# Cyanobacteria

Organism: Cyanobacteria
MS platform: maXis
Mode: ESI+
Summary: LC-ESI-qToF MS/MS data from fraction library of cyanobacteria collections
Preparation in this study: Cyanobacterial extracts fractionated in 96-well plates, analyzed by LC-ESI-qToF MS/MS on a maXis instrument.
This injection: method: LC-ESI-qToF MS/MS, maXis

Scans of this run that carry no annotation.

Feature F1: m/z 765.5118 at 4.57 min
|M/Z|Relative intensity (%)|
|---:|---:|
|123.1143|8|
|149.0936|8|
|292.1272|11|
|323.1901|11|
|325.2309|8|
|327.2299|51|
|328.2295|8|
|369.1983|8|
|371.2125|11|
|385.2351|16|
|387.2491|100|
|388.2533|40|
|389.2453|8|
|401.2267|44|
|402.2313|25|
|402.2733|8|
|403.2432|8|
|404.2403|8|

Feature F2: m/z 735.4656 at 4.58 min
|M/Z|Relative intensity (%)|
|---:|---:|
|187.1090|7|
|309.1860|7|
|325.1777|35|
|326.1801|17|
|327.2218|8|
|339.1915|12|
|355.1880|11|
|357.2031|100|
|357.3367|7|
|358.2078|27|
|359.2109|14|
|369.2063|27|
|371.2257|11|
|373.1903|7|
|387.2458|18|
|388.2528|10|
|403.2415|16|
|498.2261|6|

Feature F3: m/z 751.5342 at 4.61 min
|M/Z|Relative intensity (%)|
|---:|---:|
|135.1137|8|
|202.0828|8|
|270.2311|8|
|316.1604|8|
|325.1840|8|
|327.2270|20|
|328.2396|8|
|357.2112|11|
|375.2122|8|
|385.2394|14|
|387.2481|100|
|388.2512|35|
|389.1595|8|
|404.2426|8|
|547.2227|8|
|658.4662|9|
|686.8041|8|
|711.3793|8|

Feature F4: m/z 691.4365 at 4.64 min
|M/Z|Relative intensity (%)|
|---:|---:|
|214.1116|12|
|214.1349|11|
|271.1281|11|
|325.1753|100|
|326.1786|20|
|327.1800|12|
|340.1912|11|
|343.1934|15|
|355.1802|11|
|357.2020|82|
|358.2046|34|
|359.2108|21|
|386.2405|11|
|387.2591|16|
|388.2384|12|
|582.8575|11|
|654.4979|11|
|671.1050|11|

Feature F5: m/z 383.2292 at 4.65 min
|M/Z|Relative intensity (%)|
|---:|---:|
|104.0708|26|
|131.0831|34|
|157.0940|28|
|175.1103|27|
|175.1472|31|
|255.1857|24|
|256.2169|34|
|305.1341|32|
|307.9568|27|
|313.1126|26|
|323.1946|100|
|324.1986|25|
|325.2129|69|
|326.2290|26|
|327.2334|27|
|336.1133|33|
|344.2296|30|
|350.3608|36|

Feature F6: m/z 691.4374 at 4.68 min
|M/Z|Relative intensity (%)|
|---:|---:|
|244.1820|8|
|246.0860|6|
|260.0640|6|
|285.1476|6|
|313.2079|6|
|319.6693|6|
|325.1753|74|
|325.2197|6|
|326.1771|19|
|327.1890|8|
|339.1933|9|
|340.2000|11|
|341.2055|6|
|357.2024|100|
|358.2076|21|
|359.2060|11|
|426.0264|6|
|471.3336|8|

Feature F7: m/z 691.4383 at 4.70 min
|M/Z|Relative intensity (%)|
|---:|---:|
|214.0950|6|
|215.0981|3|
|271.1702|3|
|297.1467|3|
|325.1755|70|
|326.1779|12|
|327.1877|6|
|339.1913|9|
|356.8846|3|
|357.2016|100|
|358.2075|21|
|359.2096|5|
|373.1865|5|
|387.2475|3|

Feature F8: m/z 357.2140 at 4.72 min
|M/Z|Relative intensity (%)|
|---:|---:|
|214.0970|7|
|270.1580|6|
|285.1444|5|
|299.1581|3|
|325.1758|100|
|326.1803|23|
|327.1829|4|
|339.1910|16|
|340.1955|5|

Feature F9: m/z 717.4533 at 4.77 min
|M/Z|Relative intensity (%)|
|---:|---:|
|187.1498|7|
|270.1550|15|
|296.1755|7|
|325.1762|21|
|339.1926|100|
|340.1971|25|
|341.2063|38|
|342.2115|8|
|357.2022|73|
|358.2106|14|
|383.2197|11|
|384.2220|9|
|385.2306|12|
|399.1895|7|
|401.2307|16|
|402.2337|10|
|552.2433|7|
|625.2480|7|

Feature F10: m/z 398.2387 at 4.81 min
|M/Z|Relative intensity (%)|
|---:|---:|
|133.1059|17|
|144.0863|17|
|171.1119|18|
|183.1228|16|
|197.0860|16|
|239.1299|17|
|255.1665|18|
|262.9353|15|
|281.1358|15|
|285.1405|16|
|296.1621|17|
|301.1081|19|
|319.1291|17|
|323.1908|32|
|341.2097|100|
|341.8893|17|
|364.0005|19|
|369.2025|28|

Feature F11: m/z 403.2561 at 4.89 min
|M/Z|Relative intensity (%)|
|---:|---:|
|271.1621|26|
|273.1869|28|
|287.1683|28|
|299.9558|28|
|309.1862|34|
|323.1963|41|
|325.1793|81|
|326.1830|43|
|339.1910|37|
|341.2011|78|
|342.2112|27|
|348.7020|27|
|357.2057|50|
|364.1601|27|
|369.1980|37|
|371.2190|100|
|372.2221|38|
|401.2247|93|

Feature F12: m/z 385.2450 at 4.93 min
|M/Z|Relative intensity (%)|
|---:|---:|
|117.0686|36|
|143.0774|32|
|157.1026|36|
|162.0978|34|
|172.0165|34|
|194.0909|34|
|242.1277|39|
|286.0831|41|
|290.1304|33|
|293.8579|40|
|325.2114|69|
|327.2258|64|
|342.9205|43|
|351.9428|48|
|353.1799|31|
|354.3591|31|
|376.3499|39|
|383.2149|100|

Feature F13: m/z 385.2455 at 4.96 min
|M/Z|Relative intensity (%)|
|---:|---:|
|137.0918|51|
|145.1017|87|
|149.1009|65|
|150.0527|46|
|175.0421|47|
|187.1415|52|
|201.1160|64|
|264.8720|55|
|291.8513|54|
|305.1346|48|
|323.1950|64|
|325.2160|100|
|327.2241|74|
|337.2021|68|
|339.1951|47|
|362.3619|53|
|383.2142|70|
|383.3125|51|

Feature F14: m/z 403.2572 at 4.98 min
|M/Z|Relative intensity (%)|
|---:|---:|
|285.1515|15|
|287.1620|24|
|299.1540|16|
|325.1763|100|
|325.2152|53|
|326.1749|20|
|327.1877|39|
|327.2256|75|
|328.2319|15|
|330.2105|15|
|341.2107|25|
|343.2210|53|
|357.2040|25|
|358.1973|16|
|359.2052|19|
|371.2167|72|
|386.2408|14|
|401.2251|50|

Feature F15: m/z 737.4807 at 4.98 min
|M/Z|Relative intensity (%)|
|---:|---:|
|255.1309|12|
|269.1480|7|
|270.1577|12|
|281.1526|4|
|287.1551|5|
|325.1776|5|
|325.2160|6|
|327.2274|5|
|343.2208|4|
|357.2017|100|
|358.2050|27|
|359.2089|5|
|371.2192|9|
|401.2328|9|
|403.2427|47|
|404.2450|8|
|419.2715|4|
|612.1487|4|

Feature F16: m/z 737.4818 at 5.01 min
|M/Z|Relative intensity (%)|
|---:|---:|
|255.1338|7|
|269.1459|5|
|270.1570|15|
|271.1558|5|
|287.1555|4|
|302.1506|4|
|315.1945|5|
|325.2113|9|
|327.2254|7|
|357.2015|100|
|358.2053|30|
|359.2122|7|
|371.2154|7|
|385.2258|5|
|401.2288|4|
|403.2443|37|
|404.2455|8|
|419.2221|5|

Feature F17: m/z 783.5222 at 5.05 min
|M/Z|Relative intensity (%)|
|---:|---:|
|152.0882|3|
|165.1148|4|
|255.1737|4|
|267.1642|4|
|325.2080|11|
|327.1931|6|
|327.2271|11|
|343.2233|9|
|357.1997|6|
|385.2290|5|
|386.2408|4|
|400.2205|3|
|401.2303|4|
|402.2363|6|
|403.2444|100|
|404.2474|23|
|405.2452|3|
|419.2401|5|

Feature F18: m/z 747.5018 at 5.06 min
|M/Z|Relative intensity (%)|
|---:|---:|
|173.1331|9|
|325.2105|20|
|327.2303|9|
|328.2245|7|
|339.1974|8|
|341.2386|8|
|357.2119|7|
|371.2261|7|
|376.9915|7|
|383.2114|7|
|385.2332|100|
|386.2368|20|
|387.2464|10|
|417.2203|8|
|519.3483|7|
|533.5689|7|
|562.1900|9|
|745.4423|7|

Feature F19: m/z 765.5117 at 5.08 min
|M/Z|Relative intensity (%)|
|---:|---:|
|121.0845|7|
|254.9034|5|
|309.2617|6|
|325.2138|11|
|327.2313|17|
|327.3668|7|
|339.1926|13|
|383.2180|11|
|384.2194|8|
|385.2341|100|
|386.2349|49|
|387.2479|29|
|388.2486|9|
|401.2242|8|
|403.2426|35|
|404.2493|11|
|586.9349|6|
|601.3715|6|

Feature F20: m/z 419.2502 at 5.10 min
|M/Z|Relative intensity (%)|
|---:|---:|
|187.2205|36|
|239.1298|36|
|275.1629|62|
|284.1695|57|
|304.1619|60|
|341.2086|60|
|343.2200|82|
|359.2555|41|
|360.0770|43|
|360.2196|48|
|362.8431|37|
|371.0479|46|
|373.1938|99|
|374.1983|37|
|401.2336|37|
|403.2069|57|
|404.2150|60|
|417.2217|100|

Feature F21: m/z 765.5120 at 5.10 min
|M/Z|Relative intensity (%)|
|---:|---:|
|164.1442|6|
|263.1386|6|
|267.2095|6|
|323.1989|11|
|325.2121|17|
|326.2224|5|
|327.2260|7|
|385.2339|100|
|385.3925|7|
|386.2377|48|
|386.3112|6|
|387.2467|26|
|401.2284|10|
|403.2397|28|
|404.2567|6|
|426.2675|6|
|506.2815|6|
|524.6226|7|

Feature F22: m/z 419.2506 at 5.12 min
|M/Z|Relative intensity (%)|
|---:|---:|
|167.0331|69|
|211.1454|43|
|275.1564|60|
|284.1621|46|
|285.2285|39|
|300.0796|38|
|304.1624|40|
|313.2130|57|
|341.2023|77|
|342.2040|46|
|343.2183|100|
|357.2027|53|
|359.2190|79|
|373.1999|87|
|401.2285|59|
|402.2391|60|
|403.2115|47|
|417.2145|83|

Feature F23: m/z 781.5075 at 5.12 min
|M/Z|Relative intensity (%)|
|---:|---:|
|243.1321|24|
|297.2213|13|
|298.2516|14|
|325.2067|28|
|327.2250|20|
|341.2072|15|
|343.1871|17|
|343.2233|38|
|369.2010|18|
|385.2314|33|
|386.2411|14|
|401.2264|32|
|403.2431|100|
|404.2457|33|
|419.2387|36|
|420.2480|17|
|641.6884|13|
|715.8922|13|

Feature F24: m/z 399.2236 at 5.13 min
|M/Z|Relative intensity (%)|
|---:|---:|
|137.1314|19|
|157.0942|12|
|177.0491|12|
|177.1259|18|
|185.1483|12|
|284.1472|12|
|284.8757|12|
|302.1968|12|
|309.1871|15|
|319.2333|13|
|325.2087|15|
|341.2142|15|
|349.3822|12|
|351.3567|12|
|358.3190|12|
|369.2018|100|
|383.2173|14|
|385.2316|26|

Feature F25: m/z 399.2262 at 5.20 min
|M/Z|Relative intensity (%)|
|---:|---:|
|135.1144|9|
|145.0985|8|
|163.1095|9|
|187.1458|9|
|201.1566|12|
|225.1631|10|
|243.2095|8|
|258.1203|9|
|309.1833|10|
|325.2088|17|
|327.2284|19|
|343.2178|17|
|369.2017|100|
|370.2040|14|
|371.2150|9|
|383.2151|15|
|385.2342|15|
|386.2374|11|

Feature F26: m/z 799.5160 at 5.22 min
|M/Z|Relative intensity (%)|
|---:|---:|
|259.1629|10|
|275.1626|8|
|329.2126|9|
|331.1882|13|
|341.2039|9|
|343.2239|14|
|369.1963|15|
|385.2355|9|
|386.2349|8|
|401.2256|47|
|402.2333|13|
|403.2410|20|
|404.2386|10|
|417.2177|10|
|418.2312|10|
|419.2357|100|
|420.2411|24|
|421.2501|10|

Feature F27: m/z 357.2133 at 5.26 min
|M/Z|Relative intensity (%)|
|---:|---:|
|174.0665|26|
|187.0691|29|
|199.1430|25|
|213.0879|27|
|214.1005|24|
|250.8645|26|
|255.1288|30|
|261.9549|28|
|269.1552|25|
|270.1549|100|
|271.1704|31|
|288.9144|31|
|313.2152|27|
|325.1718|79|
|335.8729|29|
|339.1891|33|
|341.2430|30|
|355.2774|84|

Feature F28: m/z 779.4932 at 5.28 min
|M/Z|Relative intensity (%)|
|---:|---:|
|131.0905|11|
|268.1797|9|
|327.2296|10|
|343.2286|16|
|367.1827|20|
|369.2005|39|
|370.2141|13|
|385.2310|40|
|386.2371|17|
|399.2119|19|
|401.2298|100|
|402.2320|44|
|403.2456|59|
|404.2450|13|
|415.0718|9|
|419.2397|35|
|420.2407|16|
|601.7870|10|

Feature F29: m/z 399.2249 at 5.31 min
|M/Z|Relative intensity (%)|
|---:|---:|
|158.1037|14|
|230.1643|14|
|253.1553|33|
|256.1154|24|
|271.1706|15|
|289.1706|21|
|296.3333|14|
|299.1996|21|
|325.2173|18|
|328.2675|14|
|339.1881|15|
|343.2215|17|
|357.1950|24|
|367.1876|56|
|368.1907|19|
|369.2000|100|
|370.2131|15|
|386.2429|19|

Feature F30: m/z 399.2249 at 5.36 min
|M/Z|Relative intensity (%)|
|---:|---:|
|258.1161|8|
|283.1621|7|
|285.1375|7|
|299.1917|12|
|303.1903|11|
|309.1819|7|
|324.2144|10|
|325.1708|7|
|327.2205|10|
|342.1722|8|
|343.2187|11|
|357.2010|11|
|367.1855|100|
|368.1915|20|
|369.2002|46|
|370.2047|17|
|381.2019|8|
|385.2307|9|

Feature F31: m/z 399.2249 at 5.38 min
|M/Z|Relative intensity (%)|
|---:|---:|
|145.0997|6|
|185.0970|7|
|195.0821|6|
|253.1550|8|
|278.0242|7|
|283.1649|9|
|309.1821|12|
|327.1686|6|
|343.2292|9|
|357.1990|11|
|367.1850|100|
|368.1891|30|
|369.2032|84|
|370.2018|22|
|371.2191|11|
|381.1985|7|
|385.2400|9|
|386.2396|6|

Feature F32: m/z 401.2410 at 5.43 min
|M/Z|Relative intensity (%)|
|---:|---:|
|253.1536|17|
|258.1197|8|
|283.1613|7|
|299.2339|6|
|309.1801|14|
|314.1826|7|
|323.1932|7|
|325.2178|15|
|341.2090|6|
|343.2207|16|
|367.1873|28|
|368.1873|14|
|369.2020|100|
|370.2051|38|
|371.2145|13|
|383.2184|12|
|385.2404|6|
|399.2119|31|

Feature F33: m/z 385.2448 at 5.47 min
|M/Z|Relative intensity (%)|
|---:|---:|
|107.9647|28|
|154.0804|28|
|171.1171|25|
|205.0387|31|
|249.0490|32|
|265.1021|26|
|278.8711|24|
|279.0971|33|
|307.1476|31|
|319.9688|36|
|326.1757|26|
|327.1902|29|
|327.2293|44|
|332.2245|30|
|336.6725|36|
|343.2229|26|
|355.8632|33|
|383.2169|100|

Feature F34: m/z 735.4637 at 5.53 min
|M/Z|Relative intensity (%)|
|---:|---:|
|176.0785|9|
|189.0501|13|
|202.0938|8|
|231.0929|9|
|241.1871|9|
|255.1731|9|
|325.1718|41|
|326.1788|11|
|345.2575|9|
|357.2019|57|
|358.2046|24|
|359.2126|11|
|369.1992|8|
|399.2122|16|
|401.2283|100|
|402.2339|45|
|403.2393|16|
|589.0870|9|

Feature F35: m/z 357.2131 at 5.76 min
|M/Z|Relative intensity (%)|
|---:|---:|
|102.0907|24|
|110.0365|21|
|154.0705|22|
|159.0347|21|
|215.1015|40|
|243.2999|21|
|269.1521|28|
|270.1549|60|
|277.1719|24|
|288.9248|22|
|288.9519|22|
|299.1617|47|
|302.1453|30|
|318.7488|23|
|325.1755|100|
|339.1881|58|
|341.2007|22|
|355.2832|52|

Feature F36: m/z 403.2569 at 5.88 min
|M/Z|Relative intensity (%)|
|---:|---:|
|255.1709|22|
|259.1298|19|
|299.1972|100|
|300.2046|30|
|303.1928|72|
|314.1840|41|
|325.2053|23|
|326.2144|15|
|327.2213|31|
|343.2216|25|
|345.1989|19|
|367.2243|15|
|369.1955|21|
|370.2048|16|
|371.2195|37|
|385.2344|20|
|386.2446|15|
|401.2286|62|

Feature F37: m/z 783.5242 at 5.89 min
|M/Z|Relative intensity (%)|
|---:|---:|
|299.1950|20|
|300.1992|6|
|301.2155|4|
|303.1921|26|
|304.1921|5|
|308.1394|4|
|325.2191|5|
|327.2241|10|
|343.2194|11|
|399.2138|6|
|401.2246|9|
|402.2313|8|
|403.2445|100|
|404.2492|23|
|405.2491|8|
|408.2157|4|
|414.2336|4|
|426.0851|6|

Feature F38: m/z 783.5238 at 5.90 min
|M/Z|Relative intensity (%)|
|---:|---:|
|299.1976|16|
|303.1931|22|
|304.1961|7|
|327.2235|4|
|328.2276|4|
|343.2215|9|
|385.2334|6|
|386.2360|4|
|401.2370|8|
|403.2437|100|
|404.2491|30|
|405.2584|9|
|407.1842|5|
|444.2651|5|

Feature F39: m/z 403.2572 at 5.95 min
|M/Z|Relative intensity (%)|
|---:|---:|
|249.1447|8|
|255.1667|7|
|267.1649|6|
|268.1847|6|
|299.1946|100|
|300.2001|18|
|303.1900|99|
|304.1918|22|
|325.2107|9|
|327.2256|16|
|329.2273|6|
|343.2204|50|
|344.2234|14|
|371.2170|12|
|385.2304|13|
|386.2385|14|
|387.2426|13|
|401.2299|26|

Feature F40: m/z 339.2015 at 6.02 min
|M/Z|Relative intensity (%)|
|---:|---:|
|133.0990|65|
|158.1913|78|
|167.0846|78|
|212.1096|60|
|214.1669|65|
|227.1208|87|
|248.9013|84|
|259.2753|66|
|264.9984|91|
|273.8977|69|
|275.1938|60|
|292.8931|54|
|293.8647|94|
|297.8737|100|
|298.8879|53|
|305.2250|97|
|306.0044|75|
|337.0929|51|

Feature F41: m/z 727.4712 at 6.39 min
|M/Z|Relative intensity (%)|
|---:|---:|
|217.1248|25|
|226.9499|34|
|263.0902|25|
|271.1541|27|
|305.1416|28|
|328.1971|33|
|330.2104|30|
|342.2169|25|
|344.2302|25|
|357.1990|42|
|358.1533|27|
|413.2533|39|
|417.2361|37|
|441.3000|26|
|681.4280|32|
|723.4078|47|
|724.3962|30|
|725.4218|100|

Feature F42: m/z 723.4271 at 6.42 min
|M/Z|Relative intensity (%)|
|---:|---:|
|161.0881|44|
|229.0783|78|
|256.2137|44|
|257.1076|71|
|258.1241|78|
|331.1509|41|
|342.1774|42|
|356.2005|43|
|357.1678|100|
|358.1721|95|
|358.2055|47|
|360.2010|42|
|362.9715|41|
|373.1938|62|
|374.2048|40|
|446.7260|43|
|523.3096|40|
|679.4073|61|

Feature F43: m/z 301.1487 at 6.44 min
|M/Z|Relative intensity (%)|
|---:|---:|
|101.0015|50|
|128.0591|55|
|129.0724|42|
|131.9533|47|
|145.0979|100|
|162.9732|38|
|171.1222|56|
|189.0167|40|
|189.0523|50|
|190.1622|41|
|230.1876|53|
|239.0989|37|
|258.2482|45|
|260.0577|40|
|283.1985|75|
|283.2253|40|
|284.2143|43|
|299.1597|61|

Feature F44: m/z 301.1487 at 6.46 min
|M/Z|Relative intensity (%)|
|---:|---:|
|107.0998|50|
|109.0946|52|
|125.0943|53|
|143.0838|57|
|145.0937|45|
|162.9630|57|
|164.1211|65|
|197.1277|48|
|205.1183|47|
|257.2280|47|
|257.2504|60|
|258.2757|48|
|259.1982|50|
|260.9379|61|
|261.0311|50|
|261.8775|55|
|286.0862|51|
|299.2087|100|

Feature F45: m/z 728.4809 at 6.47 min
|M/Z|Relative intensity (%)|
|---:|---:|
|160.0742|36|
|166.0750|36|
|187.1169|40|
|192.1131|41|
|229.0836|39|
|247.1301|36|
|261.1019|36|
|262.0934|45|
|301.2045|38|
|345.2388|39|
|357.1621|100|
|357.1973|44|
|359.1764|68|
|453.5168|44|
|491.3057|44|
|575.2607|37|
|725.4011|70|
|726.4333|67|

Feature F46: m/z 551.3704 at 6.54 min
|M/Z|Relative intensity (%)|
|---:|---:|
|185.1348|75|
|197.1363|72|
|231.1702|90|
|235.1315|89|
|247.1585|80|
|271.1542|74|
|274.1317|72|
|279.9919|75|
|287.1412|84|
|305.0999|92|
|417.1996|100|
|421.1973|72|
|465.2374|79|
|475.8042|74|
|480.2603|72|
|481.2640|77|
|486.8736|69|
|549.1326|71|

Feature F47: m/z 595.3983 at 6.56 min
|M/Z|Relative intensity (%)|
|---:|---:|
|113.0571|87|
|159.1139|69|
|173.0989|75|
|183.0931|94|
|226.9499|70|
|229.1561|66|
|229.1772|88|
|255.2211|78|
|287.1429|76|
|412.1778|85|
|437.2038|78|
|460.3244|90|
|469.2348|100|
|481.3514|79|
|482.8154|67|
|487.8227|66|
|508.1418|66|
|510.2679|72|

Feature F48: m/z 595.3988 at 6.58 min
|M/Z|Relative intensity (%)|
|---:|---:|
|143.0749|72|
|199.0831|74|
|229.1107|85|
|243.1134|66|
|245.1628|65|
|254.1631|88|
|279.0902|100|
|303.1316|71|
|331.1656|91|
|344.1523|78|
|390.9841|78|
|439.1949|71|
|500.5560|66|
|512.7640|76|
|516.8691|91|
|523.8019|68|
|549.3932|75|
|566.1790|100|

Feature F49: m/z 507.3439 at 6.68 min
|M/Z|Relative intensity (%)|
|---:|---:|
|111.0368|42|
|154.0730|51|
|171.0599|79|
|174.0483|43|
|185.1025|64|
|200.1070|60|
|243.1244|100|
|326.9708|42|
|347.1502|49|
|350.1978|47|
|381.1909|70|
|382.1915|54|
|421.2180|58|
|435.2336|78|
|439.1706|62|
|474.5030|48|
|492.2731|53|
|504.3446|43|

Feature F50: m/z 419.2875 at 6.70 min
|M/Z|Relative intensity (%)|
|---:|---:|
|111.0388|80|
|171.0607|69|
|179.0543|86|
|212.0633|61|
|213.1661|62|
|221.0696|62|
|225.0469|86|
|233.0441|61|
|264.9563|77|
|280.0756|72|
|282.1512|78|
|288.9349|100|
|293.1333|73|
|308.9082|73|
|336.1869|59|
|349.8438|97|
|370.8722|75|
|386.2448|62|

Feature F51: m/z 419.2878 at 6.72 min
|M/Z|Relative intensity (%)|
|---:|---:|
|149.0886|58|
|171.0569|59|
|172.1233|64|
|187.8144|64|
|194.0989|66|
|199.0998|59|
|220.7794|60|
|241.1497|58|
|247.1254|69|
|263.1383|59|
|273.1074|60|
|280.0851|65|
|328.1732|59|
|340.6718|59|
|356.8959|100|
|370.3040|69|
|372.8745|59|
|386.2363|59|

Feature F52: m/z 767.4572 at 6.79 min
|M/Z|Relative intensity (%)|
|---:|---:|
|166.0943|9|
|226.9511|13|
|273.1041|10|
|282.1522|9|
|311.1977|22|
|325.1760|12|
|326.1836|10|
|330.2072|9|
|341.1672|10|
|342.1650|10|
|401.1917|100|
|402.1944|25|
|402.2370|9|
|403.2003|10|
|415.2073|13|
|416.2184|17|
|417.2182|28|
|418.2218|11|

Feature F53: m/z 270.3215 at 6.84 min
|M/Z|Relative intensity (%)|
|---:|---:|
|97.0484|75|
|133.0984|54|
|151.1103|60|
|158.9633|59|
|178.0597|56|
|178.9372|65|
|191.0720|68|
|195.1655|82|
|203.0259|54|
|220.9365|75|
|224.9113|100|
|226.0095|60|
|231.1672|76|
|245.0260|59|
|248.9014|62|
|253.0256|96|
|254.2460|78|
|254.8589|56|

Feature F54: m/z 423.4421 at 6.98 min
|M/Z|Relative intensity (%)|
|---:|---:|
|133.0944|42|
|134.0999|42|
|137.1267|38|
|159.1172|38|
|173.1308|43|
|181.0091|36|
|187.1458|52|
|201.1595|46|
|240.9151|37|
|253.1913|37|
|263.1708|41|
|295.2389|58|
|339.1529|38|
|365.2858|100|
|376.6973|43|
|383.2984|36|
|420.2907|42|
|421.2844|61|

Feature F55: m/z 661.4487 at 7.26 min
|M/Z|Relative intensity (%)|
|---:|---:|
|123.1190|62|
|187.1501|60|
|195.1019|71|
|199.0753|58|
|207.1051|61|
|217.1135|73|
|226.9444|61|
|235.1345|91|
|243.1451|69|
|273.1807|60|
|276.0205|74|
|291.1981|81|
|297.2031|61|
|319.2186|60|
|349.1833|100|
|517.1241|69|
|546.4178|69|
|614.7822|61|

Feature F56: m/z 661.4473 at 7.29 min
|M/Z|Relative intensity (%)|
|---:|---:|
|161.1015|49|
|235.1289|75|
|291.1595|57|
|307.1207|59|
|309.1972|100|
|315.1603|51|
|325.1778|54|
|343.1877|55|
|344.1944|86|
|345.2402|50|
|374.1880|50|
|375.2129|57|
|531.3273|50|
|537.3237|57|
|569.7390|56|
|587.2403|60|
|630.4067|63|
|659.3901|86|

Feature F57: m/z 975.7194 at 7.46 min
|M/Z|Relative intensity (%)|
|---:|---:|
|226.9570|12|
|272.2135|7|
|295.1657|8|
|312.9332|6|
|315.2083|6|
|327.1969|7|
|362.9243|6|
|383.9359|8|
|405.2322|9|
|439.2838|9|
|481.3242|18|
|498.9084|10|
|499.2386|7|
|499.3390|100|
|500.3426|46|
|500.4356|7|
|501.3430|7|
|540.3620|13|

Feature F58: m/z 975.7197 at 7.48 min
|M/Z|Relative intensity (%)|
|---:|---:|
|226.9474|16|
|232.0849|6|
|299.1942|6|
|329.1153|6|
|332.2425|6|
|369.2365|8|
|383.1489|6|
|421.2693|10|
|439.2827|19|
|440.2844|8|
|445.3271|6|
|481.3271|12|
|498.8260|6|
|498.9085|6|
|499.3370|100|
|500.3383|40|
|500.8680|6|
|737.4976|7|

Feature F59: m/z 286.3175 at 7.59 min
|M/Z|Relative intensity (%)|
|---:|---:|
|139.9658|51|
|175.0077|35|
|209.1659|47|
|212.9886|37|
|220.9311|100|
|226.9137|59|
|237.9031|52|
|252.1079|41|
|255.1668|45|
|268.2937|40|
|284.2880|53|
|284.3295|84|

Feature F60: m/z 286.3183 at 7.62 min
|M/Z|Relative intensity (%)|
|---:|---:|
|113.1311|45|
|123.1142|48|
|153.1303|65|
|171.0752|41|
|175.0204|38|
|191.9339|47|
|216.9281|33|
|220.9333|49|
|222.9020|34|
|240.9304|43|
|260.9604|54|
|268.2942|34|
|269.2237|34|
|271.0851|36|
|274.1479|38|
|284.1672|36|
|284.2937|39|
|284.3274|100|

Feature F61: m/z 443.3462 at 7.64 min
|M/Z|Relative intensity (%)|
|---:|---:|
|105.0682|69|
|107.0853|63|
|109.0967|55|
|147.1194|67|
|159.1162|60|
|185.1265|59|
|220.9362|74|
|228.1807|64|
|242.9365|55|
|288.9238|55|
|337.2603|57|
|349.2554|57|
|353.2692|60|
|369.1597|66|
|375.8167|53|
|395.8793|57|
|409.2730|53|
|441.2898|100|

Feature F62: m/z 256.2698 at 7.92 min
|M/Z|Relative intensity (%)|
|---:|---:|
|96.0784|62|
|139.1059|95|
|167.9195|90|
|170.9299|66|
|178.9907|78|
|183.2092|95|
|183.9103|91|
|207.1734|69|
|213.9168|66|
|215.2142|78|
|219.1682|66|
|231.1221|98|
|234.9382|76|
|240.2734|100|

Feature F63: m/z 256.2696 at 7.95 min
|M/Z|Relative intensity (%)|
|---:|---:|
|64.0823|75|
|103.0723|78|
|107.0833|100|
|122.1071|75|
|124.1101|73|
|127.1440|75|
|141.9345|64|
|143.0845|62|
|153.1749|77|
|178.0914|77|
|186.9781|72|
|188.9834|72|
|224.0208|86|
|225.1125|84|
|227.1118|75|
|254.0807|61|

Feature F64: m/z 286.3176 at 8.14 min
|M/Z|Relative intensity (%)|
|---:|---:|
|104.0769|51|
|122.1091|55|
|149.1371|51|
|174.0636|51|
|175.0102|44|
|175.1498|52|
|177.1574|43|
|178.9980|43|
|187.1657|54|
|203.1729|61|
|205.9027|44|
|213.0989|46|
|220.9319|100|
|221.1343|68|
|239.9827|47|
|245.9173|48|
|267.1992|42|
|284.3049|81|

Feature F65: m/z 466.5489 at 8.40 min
|M/Z|Relative intensity (%)|
|---:|---:|
|214.2485|89|
|246.9645|77|
|278.0540|65|
|282.2181|100|
|292.9306|79|
|354.8763|63|
|370.3964|65|
|401.1205|77|
|416.7038|68|
|429.1797|82|
|464.3301|70|
|464.4888|79|

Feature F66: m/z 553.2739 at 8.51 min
|M/Z|Relative intensity (%)|
|---:|---:|
|148.9844|100|
|226.9482|87|
|235.1242|77|
|261.9617|94|
|284.9096|92|
|288.9196|92|
|297.1736|85|
|349.8813|75|
|351.0587|75|
|431.2028|94|
|442.3254|77|
|461.2176|81|
|480.8163|81|
|493.3822|85|
|506.2282|71|
|511.0042|73|
|523.2654|85|
|550.3649|69|

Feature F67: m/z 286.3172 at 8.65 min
|M/Z|Relative intensity (%)|
|---:|---:|
|95.0859|42|
|105.0683|37|
|119.0800|41|
|153.1232|40|
|159.1138|32|
|197.0189|33|
|213.1602|27|
|220.9281|100|
|265.8966|40|
|268.2932|30|
|268.8256|27|
|284.2144|48|
|284.2445|39|
|284.2918|76|

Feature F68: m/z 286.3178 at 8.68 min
|M/Z|Relative intensity (%)|
|---:|---:|
|54.9762|32|
|117.0902|43|
|124.0348|49|
|127.0656|42|
|127.1486|38|
|139.1010|44|
|173.1278|49|
|188.1477|49|
|196.8179|32|
|220.9315|69|
|222.9023|44|
|251.1421|55|
|268.2962|31|
|283.2824|36|
|284.2894|100|

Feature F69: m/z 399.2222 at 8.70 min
|M/Z|Relative intensity (%)|
|---:|---:|
|154.0583|100|
|156.1429|68|
|204.9107|75|
|214.0245|90|
|243.0722|75|
|262.9225|60|
|351.8388|76|
|381.2118|75|
|382.1255|74|
|387.3569|88|
|391.3117|56|
|394.4006|54|
|397.2971|60|
|397.4025|69|

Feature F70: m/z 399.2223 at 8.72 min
|M/Z|Relative intensity (%)|
|---:|---:|
|74.1034|77|
|137.0873|63|
|156.1356|71|
|169.0719|95|
|170.9299|74|
|212.1970|71|
|263.1262|79|
|265.9361|92|
|283.2661|74|
|300.1423|65|
|339.6597|100|
|355.0720|66|
|357.1528|73|
|392.6640|65|
|397.2321|63|

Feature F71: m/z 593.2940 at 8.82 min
|M/Z|Relative intensity (%)|
|---:|---:|
|206.1142|25|
|210.0129|20|
|226.9465|38|
|268.1339|19|
|286.1904|20|
|288.2278|19|
|300.2000|20|
|334.1617|20|
|339.2515|21|
|363.2408|21|
|372.1753|20|
|427.7864|23|
|464.3336|21|
|505.2158|29|
|520.2357|22|
|533.2504|100|
|540.0281|19|
|591.3608|23|

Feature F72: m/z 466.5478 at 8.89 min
|M/Z|Relative intensity (%)|
|---:|---:|
|135.0509|40|
|213.0987|39|
|220.9274|46|
|226.9408|48|
|242.2932|100|
|285.8708|39|
|288.9143|45|
|296.7581|47|
|353.2881|39|
|360.8741|38|
|382.8332|48|
|394.8545|44|
|417.7727|43|
|421.3522|45|
|436.8414|44|
|440.7982|47|
|446.9912|34|

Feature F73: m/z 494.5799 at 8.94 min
|M/Z|Relative intensity (%)|
|---:|---:|
|135.0534|34|
|209.1575|27|
|226.9498|100|
|242.2827|55|
|270.3117|32|
|288.9274|66|
|290.9249|32|
|356.9098|22|
|362.9039|27|
|383.8078|28|
|385.2129|29|
|437.1414|28|
|451.3455|28|
|452.3525|37|
|490.2216|27|
|492.5604|25|
|492.7279|26|

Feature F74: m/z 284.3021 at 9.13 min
|M/Z|Relative intensity (%)|
|---:|---:|
|86.9438|57|
|95.0801|42|
|97.0983|44|
|113.1291|52|
|116.1059|100|
|144.1379|45|
|167.8678|42|
|180.0866|41|
|197.9840|67|
|205.1986|44|
|218.9382|51|
|222.9023|54|
|226.1381|55|
|242.1805|45|
|265.2091|43|
|266.7933|47|
|266.9363|49|
|268.3008|60|
